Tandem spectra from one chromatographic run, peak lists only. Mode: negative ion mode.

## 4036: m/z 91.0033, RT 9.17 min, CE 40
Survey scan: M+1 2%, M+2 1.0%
65.0139 (100), 55.1497 (69), 58.1895 (64), 65.8236 (62), 64.1995 (61)
71.3784 (59)

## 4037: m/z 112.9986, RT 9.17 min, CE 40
68.9952 (100)

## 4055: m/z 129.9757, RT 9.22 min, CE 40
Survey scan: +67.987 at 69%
61.9877 (100), 92.0836 (6), 83.3287 (4), 60.0557 (4)

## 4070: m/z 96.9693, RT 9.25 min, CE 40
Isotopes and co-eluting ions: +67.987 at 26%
78.9585 (100), 96.9691 (17)

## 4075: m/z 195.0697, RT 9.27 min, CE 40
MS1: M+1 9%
96.9600 (100), 195.0695 (22), 107.0848 (11), 151.9633 (10), 50.9394 (9)

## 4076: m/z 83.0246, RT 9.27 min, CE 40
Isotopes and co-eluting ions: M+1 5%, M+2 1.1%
83.0247 (100), 68.0008 (1), 66.9585 (1), 65.9445 (1)

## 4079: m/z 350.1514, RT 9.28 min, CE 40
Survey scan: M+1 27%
174.7158 (100), 143.4617 (92), 111.3550 (88), 92.0863 (88), 180.7788 (82)
63.8597 (82), 65.7008 (74)

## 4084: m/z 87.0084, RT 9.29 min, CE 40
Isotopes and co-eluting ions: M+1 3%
87.0082 (100), 77.4764 (7)

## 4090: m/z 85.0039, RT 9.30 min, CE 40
85.0039 (100), 57.9927 (7)

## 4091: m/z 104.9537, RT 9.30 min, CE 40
92.0841 (100), 91.2929 (45), 63.1974 (45), 62.4284 (43), 69.6105 (42)
102.2072 (40)

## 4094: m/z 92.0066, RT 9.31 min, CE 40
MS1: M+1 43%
65.0139 (100)

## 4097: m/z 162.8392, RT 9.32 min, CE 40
162.8389 (100), 118.9928 (65), 119.0503 (12), 110.0760 (7), 110.0824 (7)
94.0926 (6), 88.9203 (6)

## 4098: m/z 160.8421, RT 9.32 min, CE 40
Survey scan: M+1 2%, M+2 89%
160.8424 (100), 85.0295 (13), 73.0289 (10), 104.9863 (9), 132.9814 (8)
134.1466 (5), 86.8795 (5)

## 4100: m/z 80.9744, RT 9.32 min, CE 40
62.0667 (100), 69.3740 (96), 77.8428 (90), 55.2325 (85)

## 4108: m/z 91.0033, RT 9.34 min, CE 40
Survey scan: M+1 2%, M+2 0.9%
65.0137 (100), 56.4356 (69), 78.6934 (61), 70.5079 (55), 88.7456 (54)

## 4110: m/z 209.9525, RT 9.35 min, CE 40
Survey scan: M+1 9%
128.9928 (100), 129.9962 (23), 126.9959 (14), 209.9534 (6), 127.9989 (4)

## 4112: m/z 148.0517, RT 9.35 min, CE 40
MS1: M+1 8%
120.9549 (100), 64.2052 (81), 107.6835 (81), 85.8577 (79), 75.5130 (77)
71.1746 (70)

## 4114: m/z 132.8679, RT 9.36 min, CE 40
132.8680 (100), 96.9698 (3), 92.0858 (2), 51.6440 (2), 70.4530 (2)

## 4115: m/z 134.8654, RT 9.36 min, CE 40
134.8656 (100), 92.0861 (2), 90.9239 (2), 106.9288 (2)

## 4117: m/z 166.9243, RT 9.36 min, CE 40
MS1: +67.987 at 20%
138.9294 (100), 110.9345 (29), 116.1465 (6), 92.0840 (6), 83.9722 (6)

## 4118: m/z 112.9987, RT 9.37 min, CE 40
68.9952 (100)

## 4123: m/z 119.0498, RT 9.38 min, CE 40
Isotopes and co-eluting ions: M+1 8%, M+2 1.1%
119.0506 (100), 61.9879 (21), 92.0849 (11), 79.0121 (6), 117.0426 (5)
69.0361 (5), 68.9568 (5)

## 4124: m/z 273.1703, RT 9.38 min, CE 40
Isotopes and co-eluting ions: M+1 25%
129.0917 (100), 217.7408 (98), 84.7708 (97), 221.1755 (95), 89.6356 (76)

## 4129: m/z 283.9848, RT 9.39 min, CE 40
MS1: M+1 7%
119.0504 (100), 199.0077 (40), 79.9571 (4), 191.2075 (4)

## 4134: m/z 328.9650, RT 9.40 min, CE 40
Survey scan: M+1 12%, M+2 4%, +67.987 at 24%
119.0503 (100), 199.0073 (31), 92.0853 (10), 79.9570 (5), 221.0134 (4)
249.0082 (3)

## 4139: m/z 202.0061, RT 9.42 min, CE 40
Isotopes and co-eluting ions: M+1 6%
119.0504 (100), 120.0538 (36), 92.0842 (10), 121.0558 (8), 81.9530 (6)

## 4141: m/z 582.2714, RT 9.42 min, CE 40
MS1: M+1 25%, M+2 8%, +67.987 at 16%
514.2847 (100), 106.9808 (11), 79.9568 (6), 124.0072 (6), 92.0840 (4)
80.9644 (4)

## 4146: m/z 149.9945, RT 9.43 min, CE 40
92.0849 (100), 115.8680 (58), 125.7585 (52), 73.7039 (51), 69.5893 (51)
54.2734 (49), 136.3605 (49), 60.3113 (46), 58.7513 (45)

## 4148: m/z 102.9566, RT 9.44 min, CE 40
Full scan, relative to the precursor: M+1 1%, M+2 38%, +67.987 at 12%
59.0132 (100), 74.9613 (43), 61.9879 (15), 102.9570 (14), 100.0476 (10)

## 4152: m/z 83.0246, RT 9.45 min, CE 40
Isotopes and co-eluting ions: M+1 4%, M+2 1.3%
83.0247 (100), 82.9537 (30), 82.8177 (1)

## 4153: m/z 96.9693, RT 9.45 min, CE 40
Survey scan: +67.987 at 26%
78.9585 (100), 96.9691 (17)

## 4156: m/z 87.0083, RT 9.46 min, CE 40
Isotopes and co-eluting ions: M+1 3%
87.0082 (100), 57.7137 (5), 85.3269 (5)

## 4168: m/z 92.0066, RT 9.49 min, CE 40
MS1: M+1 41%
65.0139 (100)

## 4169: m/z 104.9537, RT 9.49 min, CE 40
92.0861 (100), 92.0819 (89), 94.0406 (66)

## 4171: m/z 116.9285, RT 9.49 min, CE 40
116.9287 (100), 99.9257 (58), 92.0844 (32), 73.0289 (22), 89.0143 (18)
98.9857 (14)

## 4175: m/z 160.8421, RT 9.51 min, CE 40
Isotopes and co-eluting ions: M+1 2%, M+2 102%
160.8424 (100), 116.0508 (17), 73.0289 (15), 59.0133 (7), 92.0823 (7)
132.9818 (5), 104.9866 (4)

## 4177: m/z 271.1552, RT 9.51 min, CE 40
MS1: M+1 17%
85.0292 (100), 92.0858 (96), 122.1382 (83), 60.8976 (83), 229.1198 (82)
144.0388 (79), 197.2372 (77)

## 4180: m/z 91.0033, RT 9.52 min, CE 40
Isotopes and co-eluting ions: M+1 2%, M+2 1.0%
65.0141 (100), 85.8871 (50), 55.2288 (47), 53.4624 (45)

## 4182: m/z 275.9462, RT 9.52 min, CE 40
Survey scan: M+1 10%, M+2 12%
180.9667 (100), 195.9899 (21), 275.9467 (9)

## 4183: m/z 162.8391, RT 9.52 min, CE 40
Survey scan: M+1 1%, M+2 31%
162.8392 (100), 118.9929 (63), 92.0853 (7), 52.6153 (7), 67.4749 (6)
53.7546 (5)

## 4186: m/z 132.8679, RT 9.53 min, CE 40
132.8679 (100), 96.9694 (3), 78.9585 (2), 51.0320 (2)

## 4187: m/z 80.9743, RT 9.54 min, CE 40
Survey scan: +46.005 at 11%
62.5568 (100), 70.3471 (81), 69.4793 (73)

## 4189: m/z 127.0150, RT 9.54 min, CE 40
127.0160 (100), 82.9458 (82), 92.8944 (77)

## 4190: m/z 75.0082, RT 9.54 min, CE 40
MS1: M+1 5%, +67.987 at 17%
75.0082 (100), 72.9923 (4), 50.9117 (3), 67.9824 (3), 56.5897 (3)
57.1314 (3)

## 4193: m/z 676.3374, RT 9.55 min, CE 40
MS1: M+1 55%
92.0844 (100), 661.3465 (15), 352.8830 (15), 331.3049 (13), 196.8047 (12)

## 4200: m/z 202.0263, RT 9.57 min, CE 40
121.0659 (100), 79.9573 (26), 122.0695 (25), 119.0503 (6), 106.0424 (6)
92.0844 (5), 96.9483 (5), 162.0877 (5), 202.0267 (4), 194.8215 (4)
96.8609 (4)

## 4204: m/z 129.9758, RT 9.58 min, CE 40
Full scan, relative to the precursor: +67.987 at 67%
61.9877 (100), 92.0808 (5), 92.0866 (4), 65.0139 (3)

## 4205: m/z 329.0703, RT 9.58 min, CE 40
135.0449 (100), 215.0000 (95), 329.0685 (78), 205.1231 (77), 92.0862 (58)
75.8840 (49), 81.9689 (44)

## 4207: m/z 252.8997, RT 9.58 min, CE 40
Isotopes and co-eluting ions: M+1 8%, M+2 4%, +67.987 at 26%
172.9432 (100), 80.9165 (50), 252.9000 (24), 92.0844 (6), 170.9458 (4)
83.9822 (3)

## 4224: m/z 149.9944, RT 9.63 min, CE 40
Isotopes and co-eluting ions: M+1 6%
106.0663 (100), 92.0866 (20), 92.0807 (12), 106.0042 (7), 82.9541 (7)
51.0197 (5)

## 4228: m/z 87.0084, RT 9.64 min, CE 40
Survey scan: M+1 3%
87.0083 (100), 59.0134 (8), 71.5213 (6), 62.1808 (5), 72.1185 (5)

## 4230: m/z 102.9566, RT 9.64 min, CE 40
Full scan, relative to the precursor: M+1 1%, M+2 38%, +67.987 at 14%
59.0130 (100), 74.9613 (53), 61.9876 (17), 92.0824 (14), 76.8781 (12)
102.9572 (12)

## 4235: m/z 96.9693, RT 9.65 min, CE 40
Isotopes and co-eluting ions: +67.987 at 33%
78.9585 (100), 96.9691 (17)

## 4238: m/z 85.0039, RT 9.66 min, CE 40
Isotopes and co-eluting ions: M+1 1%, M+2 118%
85.0039 (100), 57.9927 (4), 63.9640 (2)

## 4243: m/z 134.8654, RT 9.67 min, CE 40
134.8656 (100), 79.9571 (3), 72.6319 (2), 71.9753 (2), 110.5825 (2)

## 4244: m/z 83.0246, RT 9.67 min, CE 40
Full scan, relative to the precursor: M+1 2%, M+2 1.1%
83.0247 (100), 68.0010 (2), 66.9587 (1), 55.0113 (1)

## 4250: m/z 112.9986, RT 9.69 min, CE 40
68.9952 (100)

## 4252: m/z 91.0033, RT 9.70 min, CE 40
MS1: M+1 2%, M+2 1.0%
76.9852 (100), 76.9555 (91)

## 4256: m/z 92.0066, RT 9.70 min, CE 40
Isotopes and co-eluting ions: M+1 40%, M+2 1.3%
65.0139 (100)

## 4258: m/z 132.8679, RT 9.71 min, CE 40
132.8680 (100), 96.9695 (4), 121.8651 (2), 81.0267 (2)

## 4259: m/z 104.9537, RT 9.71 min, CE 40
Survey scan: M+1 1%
92.0849 (100), 76.9587 (64), 55.4986 (53), 102.6685 (44)

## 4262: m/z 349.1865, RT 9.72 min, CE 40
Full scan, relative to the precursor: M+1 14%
201.3242 (100), 85.0294 (83), 202.2518 (75)

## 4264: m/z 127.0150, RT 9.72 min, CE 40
82.9892 (100), 127.0145 (83)

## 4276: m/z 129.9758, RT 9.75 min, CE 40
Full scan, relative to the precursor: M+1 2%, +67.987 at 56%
61.9877 (100), 92.0819 (3)

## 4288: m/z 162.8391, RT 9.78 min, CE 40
162.8390 (100), 118.9926 (46), 121.0525 (6), 94.9805 (5)

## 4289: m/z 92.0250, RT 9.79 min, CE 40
65.0139 (100), 92.0250 (45)

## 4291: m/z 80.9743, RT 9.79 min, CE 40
60.5849 (100)

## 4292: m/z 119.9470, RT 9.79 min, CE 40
61.9877 (100)

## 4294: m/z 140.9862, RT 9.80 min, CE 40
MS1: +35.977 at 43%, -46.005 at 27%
97.0596 (100), 83.0250 (73), 92.0843 (62), 82.9537 (59), 54.0578 (52)

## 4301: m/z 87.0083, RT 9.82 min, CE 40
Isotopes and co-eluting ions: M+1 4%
87.0083 (100), 50.6994 (5), 61.4409 (5), 75.4608 (5)

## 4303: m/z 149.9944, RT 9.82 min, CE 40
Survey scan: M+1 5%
92.0844 (100), 78.2992 (42), 99.2945 (36)

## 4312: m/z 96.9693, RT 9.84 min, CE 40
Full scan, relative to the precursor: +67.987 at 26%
78.9585 (100), 96.9691 (17)

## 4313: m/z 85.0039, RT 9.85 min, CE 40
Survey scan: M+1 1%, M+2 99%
85.0039 (100), 57.9927 (6)

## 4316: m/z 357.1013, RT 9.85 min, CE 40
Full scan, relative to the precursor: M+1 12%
357.0992 (100), 79.9570 (64), 233.1548 (52), 295.6758 (49), 277.1443 (46)
92.0857 (43), 255.7223 (43), 206.9012 (40), 63.9502 (40), 54.9235 (36)

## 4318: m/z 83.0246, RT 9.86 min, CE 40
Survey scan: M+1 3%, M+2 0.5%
83.0247 (100), 68.0008 (1), 66.9585 (1), 63.0116 (1)

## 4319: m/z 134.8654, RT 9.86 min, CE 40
134.8657 (100), 92.0853 (4), 65.0140 (2), 79.9568 (2)

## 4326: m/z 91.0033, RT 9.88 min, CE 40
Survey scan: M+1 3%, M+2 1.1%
65.0138 (100), 53.1367 (91), 61.5077 (89), 70.8416 (83), 73.2001 (80)
85.5074 (77)

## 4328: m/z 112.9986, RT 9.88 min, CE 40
68.9952 (100)

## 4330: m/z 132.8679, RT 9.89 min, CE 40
132.8680 (100), 96.9694 (5), 73.0216 (2), 78.9591 (2), 86.9992 (2)

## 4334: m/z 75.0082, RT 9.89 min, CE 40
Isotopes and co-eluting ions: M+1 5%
75.0082 (100), 72.9923 (4), 68.7681 (3), 52.2308 (3)

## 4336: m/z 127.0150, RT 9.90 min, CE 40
82.9457 (100), 92.0848 (56), 127.0155 (45), 98.1359 (32), 82.9889 (30)
123.9667 (26)

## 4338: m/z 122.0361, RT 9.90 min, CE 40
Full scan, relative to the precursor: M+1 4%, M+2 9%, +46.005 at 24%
61.9878 (100), 122.0358 (60), 67.0295 (22), 92.0827 (20), 82.0171 (16)

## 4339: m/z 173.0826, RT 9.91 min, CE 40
146.9614 (100), 118.9664 (92), 90.9710 (4)

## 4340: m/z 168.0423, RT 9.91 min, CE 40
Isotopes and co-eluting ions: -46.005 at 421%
61.9878 (100), 83.0249 (94), 82.9539 (94), 168.0415 (58)

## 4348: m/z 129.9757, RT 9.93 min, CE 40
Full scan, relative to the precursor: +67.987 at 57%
61.9877 (100), 92.0815 (6), 92.0873 (5)

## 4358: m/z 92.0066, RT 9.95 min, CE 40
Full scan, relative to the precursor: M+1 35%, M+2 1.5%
65.0139 (100)

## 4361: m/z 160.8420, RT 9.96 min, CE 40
160.8424 (100), 73.0289 (11), 92.0840 (6), 59.0131 (4), 132.9818 (3)
71.0135 (3), 85.0290 (3)

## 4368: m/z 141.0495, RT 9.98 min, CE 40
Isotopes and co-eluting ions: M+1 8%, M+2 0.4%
97.0596 (100), 141.0496 (30)

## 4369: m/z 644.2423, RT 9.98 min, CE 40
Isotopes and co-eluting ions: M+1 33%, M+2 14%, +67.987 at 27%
534.2214 (100), 598.2382 (64), 552.2325 (63), 92.0862 (29), 532.2011 (23)
436.1477 (22), 514.2850 (20), 124.0078 (15), 106.9811 (8), 79.9570 (7)
92.0799 (7), 94.9808 (6), 467.1950 (5), 222.8412 (4)

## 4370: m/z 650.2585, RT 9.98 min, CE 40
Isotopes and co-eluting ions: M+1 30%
514.2845 (100), 79.9571 (6), 124.0077 (4), 582.2731 (4), 514.2195 (4)
119.0498 (3), 275.9618 (3), 61.9697 (3), 553.1673 (3)

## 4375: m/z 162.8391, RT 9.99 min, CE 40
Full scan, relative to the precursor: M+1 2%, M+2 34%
119.0503 (100), 162.8390 (82), 118.9929 (5)

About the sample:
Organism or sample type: Canis lupus familiaris
Acquired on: Thermo Q Exactive Orbitrap
Material: serum
Sample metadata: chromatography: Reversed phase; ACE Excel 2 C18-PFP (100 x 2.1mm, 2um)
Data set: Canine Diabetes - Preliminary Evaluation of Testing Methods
